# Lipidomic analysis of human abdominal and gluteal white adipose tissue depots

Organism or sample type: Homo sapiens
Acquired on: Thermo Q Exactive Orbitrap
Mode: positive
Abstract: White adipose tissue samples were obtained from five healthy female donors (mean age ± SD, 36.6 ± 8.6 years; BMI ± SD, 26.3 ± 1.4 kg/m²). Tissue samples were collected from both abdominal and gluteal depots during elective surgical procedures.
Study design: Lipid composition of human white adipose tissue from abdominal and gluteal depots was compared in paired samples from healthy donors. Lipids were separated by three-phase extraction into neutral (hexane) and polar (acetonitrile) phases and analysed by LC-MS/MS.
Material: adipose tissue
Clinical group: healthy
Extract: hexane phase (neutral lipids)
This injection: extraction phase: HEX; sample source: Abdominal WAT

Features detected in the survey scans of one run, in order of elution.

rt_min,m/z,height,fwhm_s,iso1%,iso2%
26.88,624.2380,4.2e5,502,-,-
26.88,684.2049,3.5e5,570,-,-
26.88,1071.0083,2.9e5,11,70,-
26.88,572.4899,1.4e5,448,-,-
26.88,319.2851,1.2e5,413,-,-
26.88,593.6000,1.1e5,35,-,-
26.88,281.2119,1.1e5,394,-,-
26.93,610.1861,3.7e5,539,-,-
26.93,825.6970,2.8e5,368,-,-
26.93,828.7156,2.6e5,398,-,-
26.93,699.2579,2.4e5,515,-,-
26.93,1125.0929,2.0e5,11,81,-
26.93,401.2186,1.4e5,451,-,-
26.93,279.1807,1.1e5,353,-,-
26.93,333.3008,1.0e5,90,-,-
26.93,811.7598,8.8e4,35,-,-
26.97,565.5688,1.9e5,400,-,-
26.97,801.6965,1.5e5,400,-,-
26.97,592.5427,1.2e5,350,-,-
26.97,854.8087,1.2e5,62,-,-
26.97,648.4642,1.1e5,147,-,-
26.97,773.2766,1.0e5,24,-,-
26.97,416.3552,9.7e4,29,-,-
26.97,550.2195,9.6e4,123,-,-
26.97,553.4616,9.5e4,24,-,-
27.02,978.9449,3.0e5,30,71,-
27.02,425.3660,1.3e5,413,-,-
27.02,665.4625,1.2e5,201,-,-
27.02,896.7744,9.5e4,35,-,-
27.02,699.5984,8.5e4,24,-,-
27.06,1023.9321,1.0e6,13,82,30
27.06,829.7273,2.9e5,352,-,-
27.06,625.2389,2.6e5,520,-,-
27.06,922.9187,2.0e5,11,-,-
27.06,459.3035,1.2e5,367,-,-
27.06,983.9010,1.1e5,16,-,-
27.06,859.7713,1.0e5,40,-,-
27.06,861.7773,8.8e4,29,-,-
27.11,313.1442,1.5e6,504,-,-
27.11,251.1860,9.5e5,586,-,-
